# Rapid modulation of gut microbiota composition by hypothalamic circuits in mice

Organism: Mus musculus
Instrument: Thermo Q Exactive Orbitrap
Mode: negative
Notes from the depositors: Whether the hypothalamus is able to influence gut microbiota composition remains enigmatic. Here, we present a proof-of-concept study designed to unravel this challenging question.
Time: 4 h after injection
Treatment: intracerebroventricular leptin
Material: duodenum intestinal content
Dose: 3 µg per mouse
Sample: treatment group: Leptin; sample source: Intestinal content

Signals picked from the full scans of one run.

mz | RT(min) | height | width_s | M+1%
96.9231 | 0.29 | 4.7e4 | 33 | -
297.9848 | 0.29 | 2.8e4 | 29 | -
90.9905 | 0.29 | 2.2e4 | 36 | -
61.9905 | 0.35 | 2.6e4 | 33 | -
115.0413 | 0.35 | 1.8e4 | 33 | -
145.0165 | 0.35 | 1.8e4 | 39 | -
133.0155 | 0.40 | 7.2e5 | 16 | -
182.9827 | 0.40 | 4.0e5 | 26 | -
94.9259 | 0.40 | 2.6e5 | 39 | -
130.9585 | 0.40 | 1.2e5 | 39 | -
162.8431 | 0.40 | 8.5e4 | 23 | -
195.0520 | 0.40 | 2.9e4 | 36 | -
121.0419 | 0.40 | 2.4e4 | 36 | -
210.9319 | 0.40 | 2.3e4 | 29 | -
255.0874 | 0.40 | 2.3e4 | 36 | -
264.8802 | 0.40 | 2.3e4 | 26 | -
152.0114 | 0.40 | 2.2e4 | 23 | -
167.0474 | 0.40 | 1.8e4 | 29 | -
112.0054 | 0.40 | 1.8e4 | 26 | -
160.0162 | 0.40 | 1.4e4 | 23 | -
92.9287 | 0.46 | 4.1e5 | 39 | -
104.9550 | 0.46 | 5.6e4 | 39 | -
229.9376 | 0.46 | 2.2e4 | 33 | -
235.8647 | 0.46 | 2.1e4 | 16 | -
190.0267 | 0.46 | 2.1e4 | 23 | -
208.9351 | 0.51 | 6.3e4 | 36 | -
150.8877 | 0.51 | 5.1e4 | 33 | -
212.9799 | 0.51 | 2.6e4 | 36 | -
94.0166 | 0.51 | 2.4e4 | 23 | -
204.9326 | 0.51 | 2.0e4 | 26 | -
125.9301 | 0.57 | 3.2e5 | 23 | -
91.0281 | 0.57 | 1.3e5 | 26 | -
108.9032 | 0.57 | 1.3e5 | 39 | -
90.9815 | 0.57 | 1.2e5 | 56 | -
137.9191 | 0.57 | 1.2e5 | 39 | -
179.9036 | 0.57 | 8.8e4 | 36 | -
137.0003 | 0.57 | 6.1e4 | 39 | -
126.8822 | 0.57 | 4.5e4 | 23 | -
201.9841 | 0.57 | 3.4e4 | 33 | -
166.8616 | 0.57 | 3.2e4 | 29 | -
166.0552 | 0.57 | 3.0e4 | 20 | -
247.9887 | 0.57 | 2.7e4 | 23 | -
91.0218 | 0.57 | 2.5e4 | 39 | -
168.8587 | 0.57 | 2.4e4 | 26 | -
181.0262 | 0.57 | 2.4e4 | 16 | -
329.9224 | 0.57 | 2.3e4 | 23 | -
90.0283 | 0.57 | 2.0e4 | 16 | -
280.8537 | 0.57 | 2.0e4 | 16 | -
193.0876 | 0.57 | 1.9e4 | 26 | -
82.9724 | 0.62 | 3.5e5 | 53 | -
182.9984 | 0.62 | 3.0e5 | 26 | -
229.0064 | 0.62 | 2.1e5 | 26 | -
221.9032 | 0.62 | 1.3e5 | 46 | -
130.9312 | 0.62 | 1.2e5 | 39 | -
177.9067 | 0.62 | 1.1e5 | 43 | -
110.9003 | 0.62 | 9.9e4 | 39 | -
330.9189 | 0.62 | 7.2e4 | 39 | 37
152.8848 | 0.62 | 5.8e4 | 33 | -
132.9556 | 0.62 | 4.8e4 | 43 | -
146.0471 | 0.62 | 3.8e4 | 39 | -
186.8925 | 0.62 | 3.2e4 | 29 | -
194.0831 | 0.62 | 2.8e4 | 23 | -
184.9852 | 0.62 | 2.5e4 | 20 | -
184.8950 | 0.62 | 2.5e4 | 33 | -
187.0623 | 0.62 | 2.4e4 | 26 | -
168.9904 | 0.62 | 2.3e4 | 23 | -
112.0166 | 0.62 | 2.2e4 | 23 | -
223.9004 | 0.67 | 5.2e4 | 39 | -
123.9357 | 0.67 | 2.4e4 | 23 | -
118.9282 | 0.67 | 1.7e4 | 13 | -
140.0113 | 0.73 | 4.9e4 | 13 | -
91.0126 | 0.73 | 4.0e4 | 39 | -
180.9245 | 0.73 | 2.6e4 | 23 | -
150.0319 | 0.73 | 2.5e4 | 19 | -
511.3089 | 0.73 | 2.4e4 | 13 | -
113.0193 | 0.73 | 1.6e4 | 16 | -
66.0097 | 0.78 | 3.3e5 | 13 | -
333.1707 | 0.78 | 1.7e5 | 20 | -
421.2260 | 0.78 | 1.6e5 | 17 | -
389.2000 | 0.78 | 1.4e5 | 23 | -
337.2053 | 0.84 | 2.2e5 | 13 | -
565.2846 | 0.89 | 7.3e5 | 10 | -
353.2005 | 0.89 | 5.6e5 | 17 | -
349.2396 | 0.89 | 1.4e5 | 20 | -
281.2487 | 0.89 | 1.0e5 | 14 | -
393.1923 | 0.95 | 5.8e5 | 14 | -
377.1984 | 0.95 | 5.6e5 | 17 | 16
363.1815 | 0.95 | 3.8e5 | 24 | -
279.2330 | 0.95 | 3.6e5 | 14 | -
391.1778 | 0.95 | 2.4e5 | 20 | -
379.1773 | 0.95 | 2.2e5 | 14 | -
375.2757 | 0.95 | 1.9e5 | 14 | -
379.2135 | 0.95 | 1.5e5 | 14 | -
349.1662 | 0.95 | 1.1e5 | 14 | -
301.2383 | 0.95 | 4.6e4 | 24 | -
403.3067 | 0.95 | 4.0e4 | 24 | -
361.2023 | 1.00 | 6.5e5 | 14 | -
187.0984 | 1.00 | 4.6e5 | 17 | -
131.0726 | 1.00 | 2.9e5 | 20 | -
158.0834 | 1.00 | 2.9e5 | 20 | -
321.2105 | 1.00 | 2.0e5 | 14 | -
349.2023 | 1.00 | 2.0e5 | 13 | -
79.9560 | 1.00 | 7.8e4 | 23 | -
381.1927 | 1.00 | 7.4e4 | 20 | -
158.9921 | 1.00 | 6.3e4 | 33 | -
79.9543 | 1.00 | 4.5e4 | 23 | -
303.0834 | 1.00 | 4.1e4 | 59 | -
129.0400 | 1.00 | 4.1e4 | 56 | -
510.2525 | 1.06 | 4.7e5 | 10 | -
135.9722 | 1.06 | 3.8e5 | 13 | -
515.2657 | 1.06 | 2.8e5 | 10 | -
377.1609 | 1.06 | 2.7e5 | 13 | -
96.0099 | 1.06 | 2.3e5 | 13 | -
340.2244 | 1.06 | 2.2e5 | 14 | -
91.9913 | 1.06 | 1.0e5 | 14 | -
555.3197 | 1.06 | 9.3e4 | 24 | -
278.1260 | 1.06 | 8.1e4 | 14 | -
403.1833 | 1.06 | 7.9e4 | 14 | -
235.0257 | 1.12 | 6.0e5 | 13 | -
313.0992 | 1.12 | 2.4e5 | 30 | -
315.0966 | 1.12 | 7.9e4 | 27 | -
141.9249 | 1.17 | 6.4e5 | 13 | -
138.0209 | 1.17 | 5.7e5 | 20 | -
257.1759 | 1.17 | 4.5e5 | 17 | -
185.0827 | 1.17 | 3.9e5 | 17 | -
121.0056 | 1.17 | 3.4e5 | 17 | -
137.0004 | 1.17 | 1.0e5 | 23 | -
280.0605 | 1.17 | 1.0e5 | 13 | -
126.0210 | 1.17 | 8.6e4 | 13 | -
132.0501 | 1.17 | 8.3e4 | 13 | -
140.0114 | 1.17 | 7.4e4 | 17 | -
153.0317 | 1.17 | 7.2e4 | 13 | -
340.1186 | 1.23 | 6.3e5 | 20 | -
281.0988 | 1.23 | 4.8e5 | 17 | -
233.1550 | 1.23 | 2.2e5 | 13 | -
381.3374 | 1.23 | 2.2e5 | 13 | -
383.3531 | 1.23 | 1.4e5 | 13 | -
118.0172 | 1.23 | 1.3e5 | 33 | -
126.9304 | 1.23 | 1.3e5 | 30 | -
171.0673 | 1.23 | 1.1e5 | 20 | -
109.0420 | 1.23 | 1.0e5 | 17 | -
223.0096 | 1.23 | 9.3e4 | 13 | -
484.2732 | 1.23 | 7.9e4 | 13 | -
69.0095 | 1.23 | 4.4e4 | 20 | -
127.0162 | 1.23 | 4.1e4 | 13 | -
271.2275 | 1.29 | 6.6e5 | 13 | -
201.1138 | 1.29 | 5.9e5 | 10 | -
124.9562 | 1.29 | 5.2e5 | 13 | -
218.9656 | 1.29 | 3.7e5 | 17 | -
79.9571 | 1.29 | 2.9e5 | 30 | -
140.9874 | 1.29 | 2.5e5 | 13 | -
355.3218 | 1.29 | 1.8e5 | 13 | -
448.2185 | 1.29 | 1.3e5 | 13 | -
215.1293 | 1.29 | 9.6e4 | 20 | -
71.0139 | 1.34 | 5.7e5 | 10 | -
387.2392 | 1.34 | 5.4e5 | 17 | 19
137.0255 | 1.34 | 4.6e5 | 13 | -
134.0009 | 1.34 | 4.1e5 | 20 | -
101.0254 | 1.34 | 4.0e5 | 10 | -
127.0414 | 1.34 | 3.3e5 | 13 | -
367.2129 | 1.34 | 2.4e5 | 13 | -
113.0257 | 1.34 | 2.3e5 | 13 | -
126.9063 | 1.34 | 2.0e5 | 10 | -
369.2287 | 1.34 | 1.9e5 | 13 | -
159.0673 | 1.34 | 1.9e5 | 36 | -
351.2179 | 1.34 | 1.7e5 | 13 | -
297.1707 | 1.34 | 1.5e5 | 13 | -
347.1865 | 1.34 | 1.4e5 | 26 | -
365.1973 | 1.34 | 1.4e5 | 26 | -
346.1511 | 1.34 | 1.1e5 | 13 | -
516.2915 | 1.34 | 1.1e5 | 13 | -
361.1662 | 1.34 | 8.3e4 | 20 | -
349.2020 | 1.40 | 4.2e5 | 10 | -
144.9246 | 1.40 | 4.0e5 | 13 | -
133.0155 | 1.40 | 3.3e5 | 20 | -
269.0252 | 1.40 | 2.9e5 | 13 | -
100.9346 | 1.40 | 2.2e5 | 23 | -
395.2079 | 1.40 | 2.2e5 | 19 | -
149.0466 | 1.40 | 2.0e5 | 16 | -
134.8959 | 1.40 | 1.8e5 | 40 | -
94.0054 | 1.40 | 1.7e5 | 19 | -
135.0212 | 1.40 | 6.8e4 | 13 | -
235.0648 | 1.45 | 6.7e5 | 13 | -
195.0340 | 1.45 | 5.7e5 | 13 | -
243.1239 | 1.45 | 4.5e5 | 13 | -
565.2844 | 1.45 | 2.7e5 | 20 | -
451.2700 | 1.45 | 2.6e5 | 13 | -
191.0105 | 1.45 | 1.8e5 | 33 | -
299.1499 | 1.45 | 1.3e5 | 26 | -
96.9610 | 1.51 | 7.5e5 | 10 | -
301.1656 | 1.51 | 4.6e5 | 10 | -
138.9718 | 1.51 | 3.0e5 | 19 | -
403.2344 | 1.51 | 2.9e5 | 16 | -
183.0054 | 1.51 | 2.5e5 | 23 | -
162.9835 | 1.51 | 2.1e5 | 33 | -
151.0411 | 1.51 | 1.9e5 | 23 | -
163.0413 | 1.51 | 1.5e5 | 19 | -
409.2242 | 1.51 | 1.4e5 | 20 | -
173.0466 | 1.51 | 1.4e5 | 26 | -
369.1924 | 1.51 | 1.2e5 | 16 | -
